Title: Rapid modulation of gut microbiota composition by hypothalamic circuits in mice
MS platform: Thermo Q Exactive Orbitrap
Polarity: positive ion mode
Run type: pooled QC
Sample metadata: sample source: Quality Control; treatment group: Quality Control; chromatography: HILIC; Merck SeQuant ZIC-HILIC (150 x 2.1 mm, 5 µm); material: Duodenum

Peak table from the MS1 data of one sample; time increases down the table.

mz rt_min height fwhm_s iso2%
67.0418 11.30 6.3e5 265 -
115.0502 11.30 4.8e5 13 -
141.1021 11.30 3.6e5 28 -
183.1128 11.30 2.5e5 25 -
89.0709 11.30 1.5e5 41 -
471.2566 11.30 1.2e5 16 -
111.0440 11.36 1.6e6 13 -
138.0912 11.36 1.6e6 16 -
70.0652 11.36 1.5e6 19 -
122.0964 11.36 1.3e6 51 -
152.0540 11.36 9.3e5 35 -
121.0647 11.36 8.7e5 25 -
175.1073 11.36 7.8e5 16 -
75.0569 11.36 6.4e5 13 -
91.0612 11.36 5.8e5 9 -
245.1354 11.36 5.5e5 16 -
121.0759 11.36 4.5e5 19 -
116.1069 11.36 3.6e5 28 -
147.0845 11.36 3.3e5 44 -
98.0600 11.36 3.1e5 38 -
243.1700 11.36 3.0e5 19 -
185.1284 11.36 3.0e5 28 -
112.0887 11.36 2.9e5 25 -
110.0600 11.36 2.7e5 38 -
109.0760 11.36 2.7e5 25 -
160.0967 11.36 2.6e5 25 -
83.0808 11.36 2.3e5 73 -
112.0757 11.36 2.3e5 76 -
97.0761 11.36 2.2e5 28 -
112.0950 11.36 2.1e5 19 -
192.1018 11.36 2.0e5 57 -
158.0679 11.36 2.0e5 41 -
521.5117 11.36 1.7e5 54 -
190.0859 11.36 1.5e5 41 -
227.1386 11.36 1.4e5 22 -
171.1127 11.36 1.3e5 25 -
122.0634 11.41 1.1e6 10 -
88.0758 11.41 8.4e5 35 -
126.0548 11.41 8.3e5 16 -
243.1828 11.41 7.7e5 13 -
188.1282 11.41 5.6e5 13 -
182.9851 11.41 4.3e5 35 -
407.2283 11.41 4.1e5 19 -
485.3583 11.41 3.7e5 13 -
139.0867 11.41 1.7e5 29 -
173.0921 11.46 9.3e5 16 -
205.0971 11.46 1.5e5 48 -
122.0713 11.52 1.7e6 16 -
130.0499 11.52 1.5e6 13 -
149.0638 11.52 1.2e6 10 -
144.0477 11.52 6.8e5 13 -
154.0742 11.52 5.4e5 13 -
156.9638 11.52 2.3e5 19 -
84.0444 11.52 1.6e5 16 -
134.0188 11.57 1.5e6 19 -
376.9417 11.57 1.2e6 16 -
838.8379 11.57 1.2e6 16 -
104.9924 11.57 1.1e6 19 -
91.9799 11.57 1.1e6 16 -
105.0385 11.57 1.1e6 19 -
65.0130 11.57 8.2e5 22 -
64.0021 11.57 6.6e5 13 -
105.0131 11.57 4.0e5 10 -
90.9532 11.57 3.3e5 13 -
202.0062 11.57 3.2e5 13 -
105.0374 11.57 3.0e5 22 -
90.9729 11.57 2.8e5 19 -
269.9934 11.57 2.8e5 16 -
135.0027 11.57 2.4e5 19 -
204.0356 11.57 2.2e5 19 -
216.9226 11.57 1.9e5 19 -
337.9808 11.57 1.7e5 19 -
272.0228 11.57 1.7e5 16 -
736.8576 11.57 1.6e5 13 -
178.9456 11.57 1.6e5 22 -
64.0118 11.57 1.5e5 16 -
160.0345 11.57 1.5e5 16 -
90.9720 11.57 1.4e5 19 -
187.0591 11.57 1.2e5 19 -
176.0406 11.57 1.2e5 29 -
244.0530 11.57 9.6e4 16 -
122.0580 11.57 9.1e4 26 -
73.7334 11.57 9.1e4 16 -
240.9669 11.62 1.8e6 16 -
770.8504 11.62 1.4e6 16 -
308.9543 11.62 1.4e6 16 -
106.0394 11.62 1.1e6 22 -
444.9293 11.62 8.1e5 16 -
129.0659 11.62 7.6e5 16 -
105.0468 11.62 6.6e5 13 -
226.9396 11.62 6.5e5 16 -
512.9169 11.62 6.0e5 16 -
392.0340 11.62 5.8e5 13 -
226.9424 11.62 5.3e5 16 -
580.9041 11.62 4.9e5 16 -
83.0578 11.62 4.4e5 29 -
92.9809 11.62 4.1e5 16 -
82.0264 11.62 3.0e5 19 -
294.9215 11.62 2.8e5 16 -
146.0188 11.62 2.7e5 16 -
648.8914 11.62 2.6e5 16 -
226.9364 11.62 2.4e5 13 -
90.9997 11.62 2.3e5 19 -
105.0360 11.62 2.1e5 19 -
716.8782 11.62 2.1e5 16 -
105.0481 11.62 2.1e5 16 -
176.0659 11.62 2.0e5 19 -
668.8691 11.62 2.0e5 13 -
90.9812 11.62 1.9e5 19 -
528.0096 11.62 1.8e5 13 -
159.0177 11.62 1.6e5 16 -
158.9751 11.62 1.4e5 13 -
227.0425 11.62 1.4e5 16 -
162.0502 11.62 1.4e5 16 -
784.8655 11.62 1.2e5 13 -
130.1088 11.62 1.1e5 32 -
174.9380 11.62 1.1e5 23 -
133.0002 11.62 9.7e4 13 -
405.9682 11.62 9.5e4 19 -
105.0521 11.62 9.4e4 16 -
199.9906 11.68 1.3e6 16 -
105.0460 11.68 7.8e5 19 -
348.0701 11.68 6.8e5 45 -
370.0521 11.68 5.3e5 16 -
64.0027 11.68 4.8e5 16 -
158.9710 11.68 4.1e5 13 -
105.0143 11.68 3.2e5 16 -
173.0434 11.68 3.0e5 16 -
140.0682 11.68 1.6e5 48 -
177.0746 11.68 1.2e5 13 -
115.0726 11.68 8.4e4 55 -
121.9744 11.68 7.0e4 19 -
82.9449 11.68 6.5e4 13 -
146.0812 11.73 1.9e6 26 -
170.0924 11.73 6.0e5 61 -
90.9801 11.73 3.6e5 19 -
105.0702 11.73 3.5e5 51 -
217.1046 11.73 1.6e5 26 -
148.9353 11.73 1.4e5 22 -
242.9252 11.73 1.4e5 19 -
243.9415 11.73 1.0e5 22 -
175.9542 11.73 9.9e4 22 -
209.9460 11.73 8.6e4 23 -
96.0574 11.73 7.3e4 243 -
63.0637 11.73 6.2e4 16 -
230.0957 11.78 1.5e6 13 -
252.0775 11.78 8.6e5 13 -
114.0987 11.78 1.7e5 35 -
106.9506 11.78 9.8e4 29 -
90.9829 11.78 9.8e4 19 -
172.1331 11.78 7.1e4 103 -
327.0148 11.84 1.1e6 13 -
169.0583 11.84 6.5e5 10 -
369.0069 11.84 3.5e5 13 -
171.0764 11.84 1.9e5 10 -
342.0693 11.84 9.5e4 13 -
115.0502 11.84 8.9e4 45 -
114.0616 11.89 3.9e5 51 -
146.1652 11.89 1.6e5 35 -
123.0993 11.89 6.8e4 16 -
127.1229 11.89 5.2e4 26 -
374.2031 11.94 4.7e5 10 -
77.0364 11.94 3.1e5 13 -
76.0573 11.94 2.3e5 16 -
76.0215 11.94 2.1e5 13 -
236.1492 11.94 2.1e5 13 -
76.0424 11.94 2.1e5 13 -
81.0421 11.94 1.2e5 22 -
81.0337 11.94 7.5e4 93 -
104.0706 12.00 1.6e6 13 -
177.0246 12.00 1.3e6 10 -
150.0138 12.00 9.0e5 10 -
166.0533 12.00 8.5e5 13 -
191.1026 12.00 7.8e5 13 -
88.0393 12.00 4.2e5 13 -
360.1876 12.00 1.5e5 13 -
173.0209 12.05 6.2e5 13 -
79.0291 12.05 6.2e5 64 -
60.0447 12.05 4.4e5 35 -
116.0342 12.05 4.2e5 13 -
87.0553 12.05 3.6e5 19 -
467.2977 12.05 3.3e5 10 -
219.0974 12.05 2.8e5 10 -
106.0538 12.05 2.0e5 13 -
81.9879 12.05 1.9e5 87 -
123.0917 12.05 1.7e5 55 -
74.0236 12.05 1.5e5 13 -
190.0474 12.05 1.5e5 13 -
166.0801 12.05 1.1e5 22 -
106.0527 12.05 9.1e4 45 -
479.2970 12.05 8.9e4 13 -
276.1186 12.05 8.1e4 22 -
156.1383 12.05 7.8e4 87 -
333.1767 12.05 7.7e4 22 -
80.0369 12.05 6.8e4 96 -
129.0546 12.05 6.6e4 26 -
138.0662 12.05 4.2e4 42 -
203.1026 12.10 1.2e6 10 -
139.0552 12.10 8.8e5 13 -
367.1432 12.10 5.2e5 13 -
